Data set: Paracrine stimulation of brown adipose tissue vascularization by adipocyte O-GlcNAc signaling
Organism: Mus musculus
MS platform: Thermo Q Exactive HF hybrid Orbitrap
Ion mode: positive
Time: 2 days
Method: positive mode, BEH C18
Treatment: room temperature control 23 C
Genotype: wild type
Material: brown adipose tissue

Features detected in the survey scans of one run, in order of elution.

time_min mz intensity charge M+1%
9.41 504.309 6.0e5 - -
9.41 295.648 5.6e5 - -
9.41 268.664 5.2e5 - -
9.41 297.146 5.2e5 - -
9.41 276.633 4.8e5 - -
9.41 124.083 4.3e5 - -
9.41 305.673 4.2e5 - -
9.41 124.085 3.2e5 - -
9.42 570.356 4.9e6 1 33
9.42 277.216 2.4e6 1 20
9.42 299.198 1.7e6 1 28
9.42 315.163 1.3e6 1 22
9.42 331.135 1.1e6 - -
9.42 294.243 1.1e6 - -
9.42 592.338 9.6e5 1 34
9.42 466.293 8.5e5 - -
9.42 405.752 7.5e5 - -
9.42 333.136 5.8e5 - -
9.42 299.186 4.9e5 - -
9.42 312.641 4.8e5 - -
9.42 330.139 3.8e5 - -
9.42 240.100 3.4e5 - -
9.42 534.297 3.2e5 - -
9.44 528.309 5.0e6 1 31
9.44 454.293 3.9e6 1 21
9.44 275.258 1.9e6 - -
9.44 297.240 1.7e6 - -
9.44 283.631 1.3e6 2 34
9.44 292.285 9.5e5 - -
9.44 246.624 7.6e5 - -
9.44 291.617 5.9e5 - -
9.44 550.292 5.7e5 - -
9.44 476.275 3.5e5 - -
9.44 372.290 3.3e5 - -
9.44 291.119 3.1e5 - -
9.44 275.642 2.9e5 - -
9.45 150.113 4.4e6 1 6
9.45 132.958 2.5e6 - -
9.45 140.962 2.1e6 - -
9.45 161.012 2.0e6 - -
9.45 101.009 2.0e6 - -
9.45 131.962 1.9e6 - -
9.45 106.086 1.5e6 - -
9.45 172.095 1.3e6 - -
9.45 125.986 1.0e6 - -
9.45 127.979 8.1e5 - -
9.45 176.985 6.5e5 - -
9.45 177.007 5.2e5 - -
9.45 115.037 4.6e5 - -
9.45 99.935 4.3e5 - -
9.45 178.985 4.3e5 - -
9.45 411.253 4.2e5 - -
9.45 341.266 4.1e5 - -
9.45 88.969 3.7e5 - -
9.45 102.970 3.3e5 - -
9.45 336.311 3.2e5 - -
9.45 175.988 3.1e5 - -
9.45 145.035 3.0e5 - -
9.46 134.118 3.3e6 - -
9.46 324.289 2.6e6 1 21
9.46 133.035 1.8e6 1 13
9.46 264.230 1.4e6 - -
9.46 97.969 9.0e5 - -
9.46 309.240 9.0e5 - -
9.46 149.012 8.3e5 - -
9.46 134.997 8.3e5 - -
9.46 616.345 6.3e5 - -
9.46 163.988 5.2e5 - -
9.46 304.261 3.5e5 - -
9.46 210.110 3.4e5 - -
9.46 433.235 3.3e5 - -
9.47 351.250 3.1e6 - -
9.47 269.247 1.7e6 - -
9.47 346.271 1.5e6 - -
9.47 91.039 1.5e6 - -
9.47 300.641 1.5e6 - -
9.47 346.295 8.5e5 - -
9.47 311.257 5.0e5 - -
9.47 194.116 4.7e5 - -
9.47 548.301 3.8e5 - -
9.47 240.157 3.6e5 - -
9.47 307.135 3.3e6 - -
9.47 568.338 2.9e6 1 31
9.47 581.502 2.8e6 1 36
9.47 291.163 2.7e6 1 21
9.47 292.655 2.6e6 - -
9.47 329.268 2.1e6 - -
9.47 301.141 1.5e6 2 35
9.47 309.136 1.5e6 - -
9.47 306.138 1.3e6 - -
9.47 253.216 1.2e6 - -
9.47 309.174 9.6e5 - -
9.47 307.211 8.6e5 - -
9.47 432.282 7.2e5 - -
9.47 512.504 6.8e5 - -
9.47 300.142 5.7e5 - -
9.47 235.206 5.7e5 - -
9.47 289.274 3.5e5 - -
9.48 544.338 3.1e6 1 34
9.48 280.655 2.1e6 - -
9.48 184.170 1.5e6 1 14
9.48 288.641 1.3e6 1 33
9.48 288.142 7.6e5 - -
9.48 272.666 6.0e5 - -
9.48 182.985 3.2e5 - -
9.49 504.309 3.9e6 1 31
9.49 570.356 1.1e6 - -
9.49 184.073 8.8e5 - -
9.49 528.322 7.9e5 - -
9.49 271.631 5.1e5 - -
9.49 81.070 3.0e5 - -
9.50 275.633 4.6e6 2 28
9.50 523.300 3.8e6 2 53
9.50 296.146 3.0e6 2 23
9.50 124.083 2.4e6 - -
9.50 415.261 2.3e6 2 53
9.50 507.325 1.9e6 2 56
9.50 124.085 1.8e6 - -
9.50 275.135 1.5e6 - -
9.50 522.802 1.3e6 - -
9.50 284.140 1.0e6 2 52
9.50 534.296 7.6e5 - -
9.50 124.334 6.2e5 - -
9.50 297.147 5.7e5 - -
9.50 502.348 5.3e5 - -
9.50 765.988 5.3e5 - -
9.50 98.984 4.8e5 - -
9.50 124.336 4.8e5 - -
9.51 407.275 3.6e6 2 55
9.51 284.676 1.8e6 2 26
9.51 414.763 1.1e6 - -
9.51 277.669 9.9e5 - -
9.51 399.286 9.1e5 2 62
9.51 771.967 5.4e5 - -
9.51 268.664 4.6e5 - -
9.51 294.644 4.6e5 - -
9.51 295.648 3.7e5 - -
9.51 417.259 3.3e5 - -
9.52 528.309 3.2e6 1 31
9.52 462.298 2.6e6 - -
9.52 281.262 2.2e6 - -
9.52 546.904 1.2e6 2 51
9.52 443.335 8.6e5 - -
9.52 410.265 7.9e5 - -
9.52 526.432 7.4e5 - -
9.52 281.275 7.2e5 - -
9.52 554.890 7.0e5 2 54
9.52 950.629 5.2e5 - -
9.52 281.564 3.7e5 - -
9.52 596.265 3.3e5 - -
9.52 531.388 3.0e5 - -
9.53 476.275 2.4e6 1 22
9.53 270.279 1.0e6 - -
9.53 642.361 9.1e5 - -
9.53 246.624 8.3e5 - -
9.53 337.274 7.4e5 - -
9.53 255.629 6.1e5 - -
9.53 538.916 3.9e5 - -
9.53 121.101 3.7e5 - -
9.54 318.219 3.3e6 1 18
9.54 184.170 2.0e6 - -
9.54 156.138 1.4e6 - -
9.54 425.266 1.3e6 - -
9.54 210.185 1.2e6 - -
9.54 196.170 1.0e6 - -
9.54 403.284 9.4e5 - -
9.54 438.865 6.8e5 - -
9.54 420.311 6.7e5 - -
9.54 297.279 6.6e5 - -
9.54 275.123 6.4e5 - -
9.54 212.201 6.3e5 - -
9.54 238.217 6.1e5 - -
9.54 165.164 6.0e5 - -
9.54 114.091 5.4e5 - -
9.54 179.180 5.4e5 - -
9.54 161.133 5.3e5 - -
9.54 135.117 4.8e5 - -
9.54 254.610 4.5e5 - -
9.54 181.159 4.3e5 - -
9.54 386.753 4.1e5 - -
9.54 193.159 3.9e5 - -
9.54 133.101 3.8e5 - -
9.54 105.070 3.7e5 - -
9.54 93.070 3.6e5 - -
9.54 75.811 3.6e5 - -
9.54 168.138 3.5e5 - -
9.54 370.233 3.4e5 - -
9.54 189.164 3.0e5 - -
9.54 139.112 2.9e5 - -
9.55 299.237 4.7e6 2 35
9.55 380.188 4.5e6 1 20
9.55 70.065 4.3e6 - -
9.55 581.502 3.2e6 1 32
9.55 286.271 2.5e6 1 23
9.55 198.185 2.4e6 - -
9.55 75.560 2.0e6 - -
9.55 290.245 2.0e6 1 24
9.55 170.154 1.9e6 - -
9.55 379.191 1.9e6 1 14
9.55 168.614 1.7e6 2 22
9.55 348.238 1.6e6 1 19
9.55 352.246 1.6e6 - -
9.55 95.086 1.5e6 - -
9.55 75.561 1.3e6 - -
9.55 142.123 1.3e6 - -
9.55 70.315 1.2e6 - -
9.55 173.985 1.2e6 - -
9.55 224.201 1.2e6 1 23
9.55 159.609 1.0e6 - -
9.55 303.244 1.0e6 - -
9.55 197.635 1.0e6 - -
9.55 394.353 1.0e6 - -
9.55 438.379 9.4e5 1 21
9.55 128.107 8.8e5 - -
9.55 70.316 8.5e5 - -
9.55 118.979 8.2e5 - -
9.55 482.406 7.7e5 1 33
9.55 91.054 7.6e5 - -
9.55 399.308 6.8e5 - -
9.55 350.326 5.9e5 - -
9.55 172.095 5.9e5 - -
9.55 182.154 5.5e5 - -
9.55 337.263 5.1e5 - -
9.55 149.133 5.1e5 - -
9.55 312.290 4.8e5 - -
9.55 614.484 4.2e5 - -
9.55 384.184 4.2e5 - -
9.55 336.183 4.0e5 - -
9.55 377.326 3.7e5 - -
9.55 297.290 3.6e5 - -
9.55 83.086 3.6e5 - -
9.55 207.175 3.6e5 - -
9.55 175.148 3.5e5 - -
9.55 179.143 3.4e5 - -
9.55 278.970 3.4e5 - -
9.55 103.006 3.3e5 - -
9.55 163.148 3.3e5 - -
9.55 134.035 3.3e5 - -
9.55 151.148 3.3e5 - -
9.55 107.086 2.9e5 - -
9.56 104.107 1.5e6 - -
9.56 487.361 4.8e5 - -
9.56 200.165 4.8e5 - -
9.56 570.458 4.5e5 - -
9.56 100.076 3.4e5 - -
9.57 420.283 2.0e6 2 53
9.57 428.269 1.3e6 2 57
9.57 318.681 4.2e5 - -
9.58 541.330 4.0e6 2 57
9.58 288.142 3.0e6 - -
9.58 431.767 2.6e6 - -
9.58 289.660 2.3e6 2 23
9.58 1043.705 2.3e6 1 53
9.58 289.641 2.2e6 2 30
9.58 357.151 2.2e6 1 26
9.58 341.179 2.1e6 1 24
9.58 549.316 2.1e6 2 64
9.58 272.666 1.5e6 2 40
9.58 130.587 1.2e6 - -
9.58 281.671 1.1e6 - -
9.58 548.818 1.0e6 - -
9.58 533.341 9.9e5 2 61
9.58 130.589 9.5e5 - -
9.58 290.639 8.3e5 - -
9.58 560.312 7.8e5 - -
9.58 356.154 6.3e5 - -
9.58 439.255 6.1e5 - -
9.58 287.643 5.0e5 - -
9.58 466.535 4.4e5 - -
9.58 239.237 3.1e5 - -
9.59 299.258 1.8e6 1 20
9.59 267.617 1.8e6 2 21
9.59 528.292 9.9e5 2 39
9.59 285.221 7.6e5 - -
9.59 316.284 7.0e5 - -
9.59 281.248 5.3e5 - -
9.59 251.643 4.3e5 - -
9.59 361.147 3.1e5 - -
9.59 259.631 1.9e6 2 26
9.59 520.306 1.3e6 2 65
9.59 267.119 5.6e5 - -
9.59 512.317 4.0e5 - -
9.59 548.372 3.8e5 - -
9.59 197.119 3.7e5 - -
9.60 321.241 3.4e6 1 17
9.60 337.274 2.2e6 1 21
9.60 419.767 1.7e6 2 46
9.60 572.371 1.1e6 - -
9.60 499.283 6.6e5 2 56
9.60 390.755 6.0e5 - -
9.60 120.075 4.6e5 - -
9.60 507.269 4.2e5 - -
9.60 600.352 3.6e5 - -
9.60 339.289 3.2e5 - -
9.60 120.077 3.2e5 - -
9.60 136.083 3.2e5 - -
9.60 570.353 3.1e5 - -
9.61 301.201 4.1e6 1 13
9.61 332.154 4.0e6 1 18
9.61 337.147 2.3e6 1 14
9.61 398.743 2.2e6 2 55
9.61 290.245 2.0e6 - -
9.61 518.322 1.9e6 1 26
9.61 595.404 1.9e6 1 40
9.61 261.221 1.4e6 1 17
9.61 140.068 1.3e6 - -
9.61 375.250 1.1e6 - -
9.61 594.353 1.1e6 - -
9.61 331.156 8.9e5 - -
9.61 393.240 7.4e5 - -
9.61 364.169 6.4e5 - -
9.61 540.536 6.0e5 - -
9.61 241.177 5.2e5 - -
9.61 542.322 5.1e5 - -
9.61 223.169 4.4e5 - -
9.61 284.295 4.1e5 - -
9.61 537.857 3.9e5 - -
9.61 123.117 3.8e5 - -
9.61 528.364 3.8e5 - -
9.61 363.184 2.9e5 - -
9.62 352.246 2.9e6 - -
9.62 149.024 2.0e6 - -
9.62 322.271 1.9e6 - -
9.62 530.325 1.7e6 1 24
9.62 271.274 1.5e6 - -
9.62 317.187 1.3e6 - -
9.62 300.290 1.3e6 - -
9.62 210.110 1.2e6 - -
9.62 532.338 8.9e5 - -
9.62 266.173 7.3e5 - -
9.62 337.235 6.1e5 - -
9.62 280.105 4.2e5 - -
9.62 205.086 3.5e5 - -
9.62 183.136 3.2e5 - -
9.62 300.201 3.0e5 - -
9.62 163.039 3.0e5 - -
9.62 280.225 2.9e5 - -
9.63 256.040 1.0e6 - -
9.63 545.389 8.3e5 - -
9.63 200.165 8.1e5 - -
9.63 380.277 6.6e5 - -
9.63 205.988 3.5e5 - -
9.63 203.032 3.3e5 - -
9.63 156.100 3.3e5 - -
9.64 502.327 4.9e6 1 25
9.64 267.163 2.4e6 - -
9.64 299.189 1.8e6 1 16
9.64 315.162 1.7e6 - -
9.64 285.174 1.3e6 1 14
9.64 324.162 1.3e6 - -
9.64 283.135 7.9e5 - -
9.64 566.346 7.8e5 - -
9.64 315.238 7.8e5 - -
9.64 314.165 6.4e5 - -
9.64 313.169 6.2e5 - -
9.64 169.120 6.0e5 - -
9.64 326.162 5.7e5 - -
9.64 317.162 5.3e5 - -
9.64 253.141 5.0e5 - -
9.64 358.188 4.5e5 - -
9.64 282.138 4.3e5 - -
9.64 347.188 4.2e5 - -
9.64 333.248 3.7e5 - -
9.64 285.136 3.6e5 - -
9.64 152.020 3.0e5 - -
9.65 403.282 1.0e6 - -
9.65 535.521 6.9e5 1 44
9.65 259.650 4.1e5 - -
9.66 207.159 4.1e6 - -
9.66 340.216 2.7e6 1 20
9.66 349.274 2.3e6 1 29
9.66 262.272 2.0e6 1 15
9.66 294.219 1.9e6 1 20
9.66 257.261 1.8e6 - -
9.66 74.060 1.2e6 - -
9.66 376.319 7.9e5 - -
9.66 354.337 4.2e5 - -
9.67 132.958 2.7e6 - -
9.67 238.626 1.6e6 - -
9.67 301.321 1.5e6 1 20
9.67 356.188 1.4e6 - -
9.67 161.012 1.2e6 - -
9.67 134.959 1.0e6 - -
9.67 176.985 6.3e5 - -
9.67 150.969 5.5e5 - -
9.67 136.954 4.1e5 - -
9.67 178.985 3.9e5 - -
9.67 213.168 3.4e5 - -
9.67 548.372 2.7e6 1 34
9.67 460.280 2.6e6 1 24
9.67 172.095 1.5e6 - -
9.67 185.115 9.7e5 - -
9.67 164.985 8.0e5 - -
9.67 141.031 5.1e5 - -
9.67 381.298 4.1e5 - -
9.67 293.663 3.7e5 - -
9.67 87.082 3.0e5 - -
9.68 510.356 2.6e6 1 31
9.68 301.141 1.7e6 - -
9.68 570.353 9.2e5 - -
